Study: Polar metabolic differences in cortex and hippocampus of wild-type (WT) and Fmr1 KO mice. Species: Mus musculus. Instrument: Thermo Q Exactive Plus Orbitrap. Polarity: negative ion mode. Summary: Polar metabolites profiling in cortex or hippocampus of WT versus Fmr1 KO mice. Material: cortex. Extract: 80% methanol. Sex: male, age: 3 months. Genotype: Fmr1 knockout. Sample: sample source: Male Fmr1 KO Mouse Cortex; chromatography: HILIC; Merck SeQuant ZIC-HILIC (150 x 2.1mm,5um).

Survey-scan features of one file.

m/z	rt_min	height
414.977	10.66	4.9e4
190.035	10.66	4.5e4
199.133	10.66	3.4e4
186.114	10.66	3.1e4
398.955	10.66	8.3e4
518.085	10.66	6.7e4
374.986	10.68	2.3e5
613.034	10.68	1.6e5
209.030	10.68	1.3e5
707.017	10.68	7.9e4
510.948	10.68	5.2e4
143.034	10.68	4.3e4
567.067	10.68	4.3e4
337.000	10.68	2.1e5
450.982	10.68	6.4e4
338.067	10.68	4.8e4
472.964	10.70	6.9e4
313.004	10.70	5.6e4
252.924	10.70	5.5e4
99.044	10.70	3.0e4
427.005	10.71	2.5e5
430.982	10.71	3.8e4
273.038	10.73	3.0e5
111.007	10.73	2.0e5
570.941	10.73	4.8e4
376.914	10.73	3.4e4
341.109	10.73	3.1e4
121.028	10.75	2.9e5
324.919	10.75	8.7e4
520.987	10.75	6.9e4
176.499	10.75	4.9e4
709.120	10.75	4.2e4
614.144	10.76	1.3e5
234.913	10.76	1.2e5
148.963	10.78	2.9e5
165.040	10.78	2.2e5
306.067	10.78	9.6e4
505.062	10.78	5.6e4
246.941	10.78	4.3e4
965.157	10.78	4.2e4
74.989	10.78	3.0e4
96.959	10.80	1.2e5
308.978	10.80	5.1e4
113.034	10.80	4.8e4
649.099	10.80	4.8e4
384.885	10.80	3.3e4
382.897	10.80	2.8e4
156.935	10.83	2.4e5
731.105	10.83	4.2e4
394.924	10.83	3.9e4
306.568	10.83	3.8e4
259.011	10.83	3.4e4
122.032	10.83	3.0e4
115.075	10.85	3.0e5
667.065	10.85	1.1e5
272.089	10.85	7.7e4
474.059	10.85	6.0e4
400.907	10.85	5.7e4
655.110	10.85	5.3e4
312.891	10.85	4.0e4
333.029	10.85	3.3e4
168.981	10.87	8.5e4
80.964	10.87	7.2e4
206.030	10.87	5.1e4
329.028	10.87	4.3e4
218.012	10.87	4.0e4
113.060	10.87	3.3e4
246.062	10.87	3.2e4
215.128	10.87	2.9e4
304.061	10.90	4.2e4
83.024	10.92	1.0e5
325.071	10.92	5.5e4
150.066	10.92	5.5e4
338.005	10.92	4.5e4
81.044	10.92	4.4e4
110.035	10.92	3.9e4
149.046	10.92	3.7e4
554.123	10.92	3.6e4
276.021	10.92	3.4e4
248.060	10.92	3.1e4
154.061	10.92	2.9e4
259.013	10.93	5.8e4
302.065	10.93	4.8e4
286.934	10.93	2.9e4
107.035	10.95	2.8e5
87.007	10.95	2.5e5
122.035	10.95	9.4e4
145.051	10.95	9.3e4
130.040	10.95	9.1e4
148.051	10.95	8.5e4
121.051	10.95	8.2e4
306.006	10.95	7.6e4
157.051	10.95	7.4e4
134.035	10.95	7.2e4
136.051	10.95	7.1e4
105.045	10.95	6.8e4
118.040	10.95	6.0e4
92.024	10.95	5.8e4
293.534	10.95	5.0e4
162.066	10.95	4.3e4
187.062	10.95	3.3e4
166.065	10.95	3.1e4
189.077	10.95	3.1e4
144.110	10.95	2.9e4
86.023	10.95	2.9e4
95.024	10.95	2.8e4
264.952	10.97	3.1e5
121.028	10.97	2.9e5
247.057	10.97	2.9e5
191.010	10.97	1.5e5
88.987	10.97	8.9e4
175.062	10.97	6.9e4
202.072	10.97	4.0e4
213.143	10.97	3.6e4
296.999	10.97	3.5e4
100.039	10.97	3.4e4
83.012	10.97	2.9e4
229.046	10.98	1.9e5
130.086	11.00	3.0e5
404.044	11.00	4.9e4
191.045	11.00	4.3e4
149.060	11.00	3.2e4
85.028	11.02	2.4e5
138.970	11.02	1.9e5
293.997	11.02	1.0e5
174.936	11.02	8.8e4
561.978	11.02	7.0e4
168.990	11.02	5.6e4
190.933	11.02	4.2e4
121.028	11.04	3.0e5
360.971	11.04	8.6e4
293.045	11.04	8.2e4
340.993	11.04	4.5e4
180.521	11.04	4.1e4
158.943	11.04	2.9e4
621.038	11.05	4.4e4
237.099	11.05	3.0e4
336.016	11.07	3.0e5
339.992	11.07	9.0e4
98.955	11.07	6.8e4
194.936	11.07	5.9e4
191.033	11.07	5.7e4
146.081	11.07	4.7e4
125.096	11.07	3.9e4
112.011	11.09	2.5e5
372.971	11.09	1.8e5
464.000	11.09	1.1e5
80.964	11.09	7.3e4
463.985	11.09	5.4e4
190.990	11.09	5.1e4
191.045	11.09	5.0e4
519.995	11.09	4.6e4
450.948	11.09	3.8e4
357.998	11.09	3.1e4
482.962	11.12	1.7e5
191.028	11.14	2.9e5
130.086	11.14	2.7e5
191.026	11.14	2.3e5
191.031	11.14	9.9e4
191.105	11.14	6.9e4
74.992	11.14	6.8e4
103.058	11.14	5.2e4
216.909	11.14	4.8e4
217.016	11.14	4.7e4
201.113	11.14	3.8e4
539.984	11.14	3.7e4
626.190	11.14	3.5e4
234.983	11.14	3.3e4
113.060	11.14	3.0e4
131.070	11.14	3.0e4
143.107	11.17	2.6e5
358.055	11.17	1.1e5
194.927	11.17	8.2e4
164.071	11.17	7.3e4
136.050	11.17	5.9e4
371.974	11.17	5.3e4
130.997	11.17	4.5e4
230.999	11.17	4.3e4
137.060	11.17	3.6e4
144.056	11.17	3.4e4
162.066	11.17	3.3e4
100.039	11.17	3.2e4
214.986	11.17	3.0e4
254.904	11.17	3.0e4
147.029	11.19	1.8e5
212.988	11.19	1.4e5
931.599	11.19	5.9e4
363.035	11.19	5.6e4
126.988	11.19	5.1e4
213.001	11.19	4.9e4
310.969	11.19	4.8e4
216.919	11.19	4.5e4
124.050	11.19	3.5e4
199.097	11.19	3.2e4
332.961	11.19	3.0e4
561.968	11.19	2.8e4
625.187	11.19	1.4e5
147.067	11.21	3.4e4
90.970	11.24	2.5e5
98.955	11.24	9.8e4
